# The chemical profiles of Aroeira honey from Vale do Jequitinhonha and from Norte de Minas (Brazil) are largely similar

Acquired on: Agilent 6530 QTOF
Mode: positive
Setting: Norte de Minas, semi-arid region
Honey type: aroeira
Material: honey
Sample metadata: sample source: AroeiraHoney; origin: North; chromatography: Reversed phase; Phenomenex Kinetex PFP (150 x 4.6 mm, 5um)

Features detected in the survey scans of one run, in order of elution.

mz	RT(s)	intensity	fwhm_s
217.105	609	1.2e3	17
200.107	610	3.7e3	4
455.180	610	3.2e3	3
171.092	610	2.0e3	4
211.030	610	1.8e3	4
212.107	610	1.0e3	4
309.158	610	3.1e3	4
227.111	610	2.8e3	7
134.060	610	1.9e3	4
234.150	610	1.5e3	9
233.078	611	2.6e3	4
137.060	611	1.4e3	13
495.240	611	1.7e3	5
197.071	611	1.3e3	13
517.226	611	1.1e3	9
356.179	611	1.0e3	4
213.072	612	1.5e3	5
150.127	612	1.2e3	10
305.155	612	1.2e3	12
217.108	612	1.1e3	16
147.080	612	1.6e3	5
129.068	612	1.1e3	4
274.104	612	9.8e2	5
420.156	613	2.3e3	5
223.092	613	1.2e3	6
363.116	613	1.2e3	6
309.126	613	1.0e3	3
181.085	613	1.6e3	4
321.093	613	1.1e3	9
216.122	613	1.1e3	4
186.151	613	1.0e3	8
179.068	614	1.0e3	12
269.129	614	2.3e3	4
279.159	614	1.4e3	44
338.097	614	1.4e3	9
348.117	614	1.3e3	3
261.043	614	1.1e3	17
141.127	614	1.0e3	4
273.100	615	2.0e3	7
414.272	615	1.2e3	8
265.024	615	1.2e3	12
353.153	615	1.0e3	9
153.129	615	2.0e3	5
323.140	615	1.0e3	3
165.055	615	1.0e3	11
261.127	616	2.2e3	33
297.098	616	1.8e3	4
385.142	616	1.3e3	9
160.073	616	1.3e3	5
201.125	616	1.2e3	2
509.220	616	1.2e3	4
446.798	616	1.1e3	30
439.187	616	2.9e3	5
309.104	616	1.8e3	3
147.117	616	1.8e3	3
255.270	616	9.8e2	5
119.086	617	2.7e3	5
150.109	617	1.7e3	2
161.132	617	1.7e3	5
416.249	617	1.5e3	5
475.209	617	1.3e3	4
167.107	617	1.1e3	21
124.083	617	1.0e3	10
153.055	617	1.0e3	7
189.127	617	2.5e3	4
165.127	617	2.2e3	6
351.138	617	1.8e3	5
225.109	617	1.6e3	3
309.125	617	1.2e3	4
209.111	617	1.1e3	6
240.942	618	3.0e3	150
135.117	618	1.8e3	7
109.075	618	1.5e3	21
311.142	618	1.1e3	8
397.138	618	9.6e2	9
289.128	619	1.4e3	5
185.110	619	1.3e3	5
143.060	619	1.2e3	9
399.225	619	1.1e3	4
356.111	619	2.4e3	4
288.122	619	2.0e3	3
136.112	619	1.5e3	25
112.956	619	1.4e3	9
201.123	619	1.3e3	6
270.111	619	1.1e3	4
367.130	620	3.3e3	4
348.129	620	1.7e3	6
305.154	620	1.2e3	11
186.148	620	1.3e3	8
127.039	620	1.3e3	12
122.069	620	1.0e3	2
186.148	621	1.4e3	11
100.934	621	1.3e3	12
163.073	621	1.0e3	3
245.079	621	1.3e3	16
183.101	621	1.1e3	3
133.064	621	1.0e3	14
170.996	622	1.2e3	12
361.138	622	1.2e3	5
363.113	622	1.0e3	8
111.091	622	1.2e3	13
150.126	623	1.4e3	8
137.096	623	1.2e3	11
273.131	623	9.9e2	7
283.107	623	3.4e3	5
241.103	623	1.5e3	7
144.080	623	1.5e3	5
116.931	623	1.1e3	30
126.967	623	1.0e3	17
313.176	623	9.6e2	29
309.102	624	2.0e3	4
265.027	624	1.2e3	9
169.078	624	1.1e3	3
297.239	624	2.2e3	62
165.127	624	1.8e3	4
135.078	624	1.0e3	8
149.096	625	3.3e3	6
121.100	625	1.9e3	8
150.111	625	1.3e3	4
252.157	625	1.1e3	3
152.982	625	9.8e2	9
161.134	625	9.7e2	6
123.081	625	3.1e3	6
207.100	625	1.9e3	6
520.334	625	1.9e3	4
388.130	625	1.4e3	19
365.108	625	1.2e3	26
133.102	625	1.2e3	13
217.108	626	1.5e3	11
185.071	626	1.3e3	5
353.114	626	1.2e3	4
249.109	626	9.8e2	7
211.005	626	1.7e3	6
303.148	626	1.6e3	7
219.057	626	1.5e3	3
373.145	626	1.3e3	4
147.116	626	1.0e3	7
208.140	626	1.0e3	7
328.141	626	1.0e3	3
287.110	627	2.9e3	6
195.033	627	2.8e3	7
351.171	627	2.7e3	6
273.096	627	1.4e3	5
139.077	627	1.1e3	12
311.020	627	1.0e3	6
163.120	627	1.0e3	5
343.173	627	2.7e3	4
197.072	627	2.3e3	3
287.112	627	2.2e3	13
329.172	627	2.1e3	38
219.061	627	1.7e3	7
124.991	627	1.7e3	7
317.119	627	1.7e3	26
312.165	627	1.6e3	8
179.061	627	1.6e3	7
497.192	627	1.4e3	4
139.006	627	1.3e3	11
407.225	627	1.3e3	5
189.128	628	2.3e3	8
229.017	628	1.9e3	6
235.026	628	1.1e3	5
449.790	628	1.0e3	16
225.146	628	9.7e2	4
167.061	628	1.8e3	6
371.158	628	1.7e3	7
365.097	628	1.4e3	3
305.151	628	1.2e3	8
291.113	628	1.2e3	3
309.128	628	1.1e3	6
328.146	628	9.9e2	7
123.116	629	3.8e3	5
371.153	629	1.9e3	7
393.106	629	1.5e3	7
241.040	629	1.3e3	6
146.061	629	1.0e3	8
216.122	629	9.6e2	14
200.060	629	2.2e3	8
335.098	629	1.9e3	4
120.907	629	1.1e3	9
138.090	630	2.0e3	10
267.114	630	1.8e3	9
289.156	630	1.0e3	4
261.127	630	1.8e3	10
259.151	630	1.1e3	17
128.952	631	1.8e3	28
303.176	631	1.5e3	8
374.196	631	1.5e3	4
377.214	631	1.1e3	6
209.155	631	1.3e3	6
249.145	631	1.3e3	3
212.143	631	1.1e3	8
265.022	631	1.1e3	5
355.130	632	1.9e3	6
271.086	632	1.0e3	8
131.085	632	1.0e3	5
285.122	632	1.5e3	13
126.967	632	1.2e3	14
135.079	632	1.2e3	6
365.110	632	1.1e3	3
125.096	632	9.7e2	8
197.049	633	3.8e3	6
199.064	633	2.0e3	6
267.115	633	1.9e3	3
200.063	633	1.3e3	4
376.131	633	9.7e2	3
318.158	633	9.6e2	6
179.143	633	3.0e3	22
311.103	633	1.6e3	4
222.149	633	1.6e3	4
241.143	633	1.4e3	3
194.117	633	1.0e3	10
204.140	634	1.4e3	4
369.143	634	1.2e3	7
141.958	634	1.1e3	32
148.077	634	9.8e2	4
173.080	634	2.6e3	7
217.106	634	1.9e3	7
111.046	634	1.2e3	6
167.036	634	1.1e3	12
477.826	634	1.0e3	13
281.094	635	2.4e3	5
317.116	635	1.7e3	6
155.071	635	1.5e3	5
365.106	635	1.0e3	3
165.090	635	1.3e3	3
233.138	635	9.8e2	4
348.085	636	1.1e3	11
388.129	636	1.4e3	9
515.151	636	1.3e3	5
194.082	636	1.1e3	3
263.123	636	1.1e3	3
363.120	637	1.9e3	7
135.045	637	1.3e3	4
177.022	637	3.4e3	3
167.069	637	3.0e3	5
235.044	637	2.7e3	4
417.086	637	2.5e3	4
302.993	637	2.2e3	3
329.169	637	2.1e3	4
150.088	637	1.2e3	4
357.098	637	1.2e3	3
189.049	638	3.2e3	4
371.080	638	2.9e3	3
356.105	638	2.2e3	3
303.144	638	1.5e3	13
256.965	638	1.4e3	4
225.016	638	1.2e3	5
151.034	638	1.1e3	6
407.058	638	3.5e3	3
356.175	638	2.7e3	10
240.994	638	1.8e3	4
401.110	638	1.6e3	4
391.284	638	1.4e3	56
133.099	638	1.3e3	12
220.989	638	1.2e3	3
325.271	638	1.1e3	14
333.154	639	2.5e3	7
517.224	639	1.8e3	5
146.060	639	1.7e3	6
201.123	639	1.3e3	23
349.182	639	1.0e3	8
227.132	639	9.6e2	5
345.153	639	2.2e3	13
210.126	639	1.9e3	14
265.024	639	1.8e3	8
110.070	639	1.5e3	14
105.033	639	1.4e3	28
373.181	639	1.0e3	4
327.144	640	1.7e3	5
386.148	640	1.6e3	4
123.115	640	1.4e3	11
245.078	640	1.4e3	13
441.802	640	1.3e3	52
137.099	640	1.2e3	7
311.136	640	1.0e3	5
169.119	640	9.5e2	3
455.181	641	2.6e3	5
379.099	641	1.8e3	3
285.125	641	1.8e3	15
263.089	641	1.3e3	7
216.980	641	9.7e2	25
261.123	642	2.1e3	16
151.113	642	1.3e3	11
251.153	642	1.2e3	6
564.363	642	1.1e3	3
166.958	642	1.0e3	14
296.151	642	1.0e3	6
219.058	642	2.6e3	4
179.070	642	2.5e3	10
135.079	642	1.8e3	6
351.134	642	1.4e3	8
220.096	642	1.3e3	3
265.103	642	9.8e2	5
163.038	642	9.7e2	8
223.005	643	3.9e3	4
431.101	643	3.9e3	3
369.149	643	3.7e3	4
281.035	643	3.6e3	5
151.075	643	2.8e3	6
333.004	643	2.5e3	4
324.135	643	2.1e3	6
134.070	643	1.8e3	4
119.050	643	1.8e3	3
107.049	643	1.4e3	11
453.080	643	1.2e3	4
305.157	643	1.1e3	14
345.188	643	1.1e3	10
255.083	643	1.0e3	4
265.055	643	2.9e3	5
329.171	643	2.5e3	24
384.130	643	1.1e3	5
118.040	643	1.0e3	6
165.054	644	3.2e3	8
105.069	644	2.6e3	10
365.106	644	1.3e3	8
189.065	644	1.3e3	6
292.986	644	1.2e3	6
449.794	644	1.2e3	3
148.074	644	2.1e3	5
149.113	644	1.3e3	4
311.140	644	1.1e3	3
223.094	645	1.7e3	4
145.076	645	1.5e3	8
284.109	645	1.4e3	6
213.042	645	1.1e3	8
303.147	645	1.1e3	3
118.065	645	3.7e3	4
158.059	645	3.4e3	4
373.181	645	2.0e3	5
214.018	645	1.3e3	4
348.124	645	1.1e3	23
111.090	645	1.0e3	5
349.180	645	1.0e3	6
289.087	645	1.0e3	5
176.070	646	2.5e3	5
371.126	646	1.5e3	4
339.140	646	1.2e3	13
143.060	646	1.1e3	12
163.037	646	1.0e3	8
273.094	646	9.7e2	6
131.067	646	2.0e3	4
217.109	646	1.1e3	4
346.127	647	2.1e3	6
265.100	647	1.4e3	5
265.023	647	1.4e3	24
109.072	647	2.0e3	3
150.126	647	1.4e3	7
132.101	647	1.2e3	57
114.067	648	1.3e3	3
273.183	648	9.8e2	5
127.073	648	1.1e3	13
150.091	649	2.4e3	4
162.111	649	1.7e3	5
369.060	649	1.0e3	10
230.079	649	1.0e3	8
163.112	649	1.8e3	4
122.124	649	1.4e3	5
172.111	649	9.8e2	15
188.069	649	9.7e2	5
209.114	650	2.8e3	6
111.081	650	2.2e3	6
139.075	650	1.7e3	5
177.127	650	1.7e3	4
181.122	650	1.6e3	3
137.096	650	1.4e3	41
187.111	650	1.3e3	4
277.098	650	1.0e3	7
271.116	650	3.1e3	6
135.115	650	2.5e3	4
307.086	650	2.4e3	4
111.044	650	2.0e3	4
400.218	650	1.7e3	3
112.955	650	1.6e3	37
146.061	650	1.3e3	10
303.142	650	1.2e3	4
267.113	651	3.1e3	20
201.125	651	1.6e3	5
943.992	651	1.3e3	30
109.075	651	1.8e3	3
427.096	652	2.7e3	4
113.963	652	2.1e3	13
331.139	652	1.7e3	5
401.112	652	1.5e3	10
439.187	652	1.4e3	6
372.216	652	1.2e3	9
150.127	652	1.1e3	3
333.153	652	3.1e3	7
149.058	652	2.3e3	17
137.098	652	1.3e3	3
352.210	652	1.2e3	5
130.086	652	1.1e3	4
409.091	653	1.0e3	16
347.203	653	2.5e3	15
547.198	653	1.3e3	18
349.186	653	1.2e3	6
325.214	653	1.2e3	5
241.105	654	1.7e3	6
244.939	654	1.6e3	6
195.100	654	1.3e3	5
341.150	654	1.1e3	8
